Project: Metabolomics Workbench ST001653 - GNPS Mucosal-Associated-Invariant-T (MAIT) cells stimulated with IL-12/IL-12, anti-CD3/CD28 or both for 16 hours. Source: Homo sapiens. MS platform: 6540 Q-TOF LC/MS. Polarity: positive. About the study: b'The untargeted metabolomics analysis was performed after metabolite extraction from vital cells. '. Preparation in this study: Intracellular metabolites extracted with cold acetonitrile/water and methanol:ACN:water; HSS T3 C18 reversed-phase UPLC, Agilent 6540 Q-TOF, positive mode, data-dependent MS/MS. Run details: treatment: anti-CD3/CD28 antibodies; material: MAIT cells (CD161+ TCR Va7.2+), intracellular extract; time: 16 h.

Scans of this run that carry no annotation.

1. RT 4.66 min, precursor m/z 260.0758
84.9580:100 192.8794:42 97.0271:39 144.9385:34 254.8430:23 99.9818:17 187.0038:10

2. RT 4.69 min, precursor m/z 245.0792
199.9295:100 198.9253:77 84.0796:77 132.1029:47 204.8809:23 213.0180:23 129.9096:13 211.9326:6 198.9885:5 213.0383:4

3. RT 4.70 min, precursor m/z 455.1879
455.1922:100 229.9524:79 398.6993:66 401.7021:55 378.8205:45 400.7806:30 138.9671:30 151.1874:18 446.8606:17 282.2412:10 398.7781:10 189.8211:9 236.0208:8 256.0774:7 138.9912:6 325.1456:5 363.4107:5

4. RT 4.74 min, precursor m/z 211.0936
122.9698:100 154.9754:59 138.9693:47 120.9057:38 84.9583:23 140.9583:21 127.0405:13

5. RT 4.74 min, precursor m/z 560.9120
136.0617:100 543.6514:75 113.0541:64 490.6958:55 516.2992:55 446.8843:55 367.9435:53 488.7091:43 553.9270:41 484.1038:34 301.8112:24 517.6973:21 476.8832:20 430.8292:17 446.9234:15 479.2188:14 527.7208:14 402.0414:12 469.2179:12 500.7961:12 324.3914:12 354.2285:8 516.3646:5 484.1534:5 543.7524:4 485.7062:3

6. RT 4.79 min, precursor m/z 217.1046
146.0697:100 115.0049:100 198.9281:82 71.0667:76 96.0432:62 138.9672:59 136.9187:54 118.9199:41 113.9636:30 118.0841:29 180.9176:24 166.9436:18 93.9674:16 120.9526:14 138.9912:10 129.8801:8 71.0919:6 105.9985:6 115.0341:6 96.0972:5 104.1404:4 118.9663:4 198.9796:4 115.0607:3

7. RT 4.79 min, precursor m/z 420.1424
294.3070:100 90.9768:89 181.0497:88 174.0210:82 76.0203:79 162.0188:52 366.7544:40 287.8156:40 113.0589:34 136.0587:33 179.0480:25 275.3211:23 369.3684:18 311.2925:18 294.3509:17 290.3291:15 181.0855:10 91.0031:10 316.1241:9 302.9459:8 249.2963:6 239.0563:6 76.0455:5 113.0796:5 354.4122:4

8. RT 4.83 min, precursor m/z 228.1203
132.8903:100 136.0606:83 124.0053:70 142.9775:59 99.0451:58 96.0555:39 194.0209:26 154.8993:16 155.0359:6 124.0546:6 136.1024:5 194.0633:4 132.9550:4

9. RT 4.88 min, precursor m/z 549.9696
136.0595:100 67.0525:65 515.1461:53 68.0272:48 531.9444:37 302.8788:31 254.7815:26 549.9688:18 138.0218:13 119.0308:12 416.9041:11 136.0903:10 149.0546:8 515.2048:8 483.9948:7 378.8907:6 137.1527:5 454.8608:5 300.8862:4 519.9905:4 61.0360:4 83.0260:3

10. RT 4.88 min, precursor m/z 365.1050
156.0741:100 365.1049:68 347.1224:51 178.0723:49 216.8978:46 270.9872:36 283.7955:22 310.8752:19 288.8238:15 216.9987:12 124.1210:9 156.1469:4

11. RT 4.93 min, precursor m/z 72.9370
61.0155:100 61.0496:5

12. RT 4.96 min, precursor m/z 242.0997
242.1015:100 72.9376:61 172.8634:51 184.0820:40 121.9308:36 102.9241:29 74.9290:28 156.8640:26 172.8970:6 72.9721:6 102.9438:5 121.9627:5 74.9525:4 95.9370:3 156.8999:2

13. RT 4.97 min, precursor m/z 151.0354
68.9821:100 66.0193:44 123.0543:24 82.0652:22 65.9237:17 105.9598:15 69.9837:11 110.0083:11 118.9210:11 95.0835:7 108.0356:4

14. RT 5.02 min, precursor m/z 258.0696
128.0017:100 118.0844:46 169.0293:40 185.9072:39 198.9294:39 178.0675:32 199.9313:23 194.8785:22 180.0510:21 140.9515:20 200.0578:18 129.0805:10 155.9939:9 139.0992:7 157.8934:6 74.9904:6 68.0059:5 210.0427:4 180.1938:3 169.0727:3 178.1027:3

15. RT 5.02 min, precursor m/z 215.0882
142.1186:100 180.9181:55 199.9317:51 177.0725:30 199.2550:21 195.9367:16 198.9287:13 155.1847:10 153.1487:5 205.8527:4

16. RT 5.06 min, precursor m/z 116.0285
100.1096:100 60.9855:80 70.0648:76 75.0015:69 88.9805:66 72.9868:34 90.9010:21 62.9500:21 89.9375:20 75.9699:7 61.0166:6 89.0263:6 70.1018:4 89.0440:3

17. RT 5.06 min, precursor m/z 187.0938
100.9693:100 103.9590:72 60.9386:67 102.9524:55 143.9705:45 61.9261:43 100.9557:41 128.9746:27 97.9616:16 102.9707:13 75.0870:11 60.9626:9 101.0186:4 104.0017:4

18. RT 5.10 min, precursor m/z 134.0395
77.0113:100 62.9800:65 92.8983:63 118.9181:56 75.0011:54 62.9869:42 119.0326:37 60.9865:35 63.0169:5 77.0513:4 118.9628:3

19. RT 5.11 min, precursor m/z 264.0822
136.9303:100 113.9394:71 202.9917:62 129.1014:56 210.0917:53 220.8739:49 222.8843:42 129.8764:34 151.9192:23 136.9525:19 113.9841:16 209.1351:14 85.9702:10 113.9952:7 210.1335:5 235.1662:4 249.2037:3

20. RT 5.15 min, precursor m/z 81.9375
81.9366:100 78.0646:21 73.0483:6

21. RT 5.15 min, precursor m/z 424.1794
351.8478:100 306.7997:81 202.0776:69 257.8091:55 136.0644:49 297.9284:48 276.1372:42 177.0305:37 412.2125:35 361.0325:34 285.9926:28 392.1013:22 243.7313:20 386.4107:19 301.7051:19 258.1990:14 112.9501:14 296.2138:14 351.8842:13 323.0592:8 257.8451:7 351.9204:6 361.0681:6 243.7586:5 351.9471:4 304.8199:4

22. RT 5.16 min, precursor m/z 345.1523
313.3237:100 178.8988:84 136.0625:82 83.0482:76 285.1009:75 214.0827:73 164.0551:72 310.0319:42 149.8855:12 136.0255:8 214.1313:8 164.0903:7 178.9892:4

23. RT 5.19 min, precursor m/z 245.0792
86.0950:100 68.9823:64 88.0371:46 172.8570:37 132.0991:26 160.9808:22 158.8843:17 202.1174:15 191.1385:14 158.1563:9 185.1764:7 185.9856:5 69.0269:5

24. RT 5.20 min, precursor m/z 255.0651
198.9060:100 100.9288:82 161.9606:74 128.0038:73 198.9227:73 140.9083:62 90.9033:29 152.8996:24 227.8938:7 109.9178:6 162.0179:6

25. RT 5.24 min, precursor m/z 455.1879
385.6891:100 334.7092:85 381.3720:80 406.8559:58 419.9222:48 165.8959:46 455.1855:35 354.8442:34 422.3605:28 392.7971:27 305.0583:23 359.2888:20 381.4277:15 382.6714:9 63.9956:7 334.7994:6 256.0549:6 385.7805:4 165.9472:4

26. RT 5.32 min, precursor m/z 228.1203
84.9582:100 156.8883:75 228.1175:58 210.1069:57 166.9509:41 112.8969:38 203.0137:20 103.0742:15 99.0422:15 86.9115:7 85.0052:6 156.9396:6 158.0748:5 203.0480:3

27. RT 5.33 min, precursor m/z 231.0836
100.9885:100 85.0268:57 172.9331:52 128.9430:51 101.9941:46 174.9237:34 152.9008:31 212.9439:25 136.9326:24 136.0603:23 68.9799:20 136.0737:18 196.8971:15 150.9108:13 101.0240:4 196.9275:4

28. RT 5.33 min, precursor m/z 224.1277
180.0980:100 224.1270:63 165.0790:35 113.9654:27 97.9449:17 190.1623:10 180.1408:7 165.1058:5 180.1580:4

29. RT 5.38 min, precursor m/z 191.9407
132.9005:100 71.0114:92 150.9130:87 86.0947:77 92.8990:75 134.8905:51 89.0580:47 110.0061:36 152.9030:33 150.9419:18 175.9192:17 63.0418:9 86.1155:8 176.1194:7

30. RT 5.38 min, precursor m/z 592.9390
136.0597:100 487.2076:77 97.0282:77 553.7635:71 504.6976:60 152.0573:57 561.9066:48 407.8268:39 565.7191:33 531.0107:27 504.6501:24 457.1709:23 556.6169:23 491.9602:19 537.6938:16 487.2494:15 496.3678:13 560.9126:11 561.2609:9 456.4949:9 519.1066:8 136.1034:6 380.2677:5 97.0785:4 473.9702:4 508.5295:3 517.9678:3

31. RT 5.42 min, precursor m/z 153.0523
72.9369:100 104.9572:76 67.9335:75 72.9569:74 110.0704:70 68.9344:40 67.9455:38 109.9658:36 110.0923:9 104.9871:9 105.0014:6 73.0003:4

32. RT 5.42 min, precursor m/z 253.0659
253.0624:100 170.9249:68 121.8830:57 72.9357:43 151.0408:42 130.1190:39 84.9574:32 84.9722:8 72.9706:2

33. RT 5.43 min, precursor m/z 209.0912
122.9664:100 150.8807:98 88.9818:66 141.9770:59 84.9591:58 133.8754:41 192.0348:39 137.8860:38 149.9096:25 74.9358:21 89.0134:7 84.9953:5 150.9437:5 131.1121:5

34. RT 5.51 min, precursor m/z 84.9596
60.9724:100 61.0169:3 61.0061:3

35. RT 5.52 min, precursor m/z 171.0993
90.9025:100 96.9621:37 131.9272:31 94.9660:20 101.9384:17 72.9371:15 115.9410:14 128.9424:13 122.9681:13 100.9293:9 130.9403:9 84.9375:8 153.0680:8 86.9563:7 92.8985:6 120.9513:6 92.0402:5 68.9414:4 90.9430:3

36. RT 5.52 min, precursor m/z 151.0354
68.9808:100 70.9835:69 82.9785:69 69.9815:67 67.9358:58 107.9585:51 67.0187:42 66.0188:40 104.9579:35 68.0175:25 64.9249:22 81.0690:21 135.0296:11 77.0482:10 70.0056:7 70.0174:4 104.8802:4 71.0282:4 69.0246:3

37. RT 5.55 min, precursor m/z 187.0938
101.9643:100 103.9613:87 84.0795:48 100.9557:35 89.1245:30 154.0153:13 62.9304:9 124.8468:9 145.9968:7

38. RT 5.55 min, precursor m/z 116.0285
75.0013:100 73.0115:22 112.1205:13 89.9177:10 73.0723:8 72.9866:5 75.0384:4

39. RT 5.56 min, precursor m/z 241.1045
76.9275:100 155.0353:48 116.9721:33 204.9037:32 102.1236:25 75.0477:21 150.9055:20 142.9929:12 94.0263:10 84.9590:10 76.9555:9 204.9357:6

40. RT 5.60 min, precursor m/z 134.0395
60.9862:100 75.0023:79 87.0213:73 62.9819:61 92.0229:48 70.0649:42 86.0171:33 92.9009:28 98.9589:24 67.9341:10 92.9214:6 87.0762:3
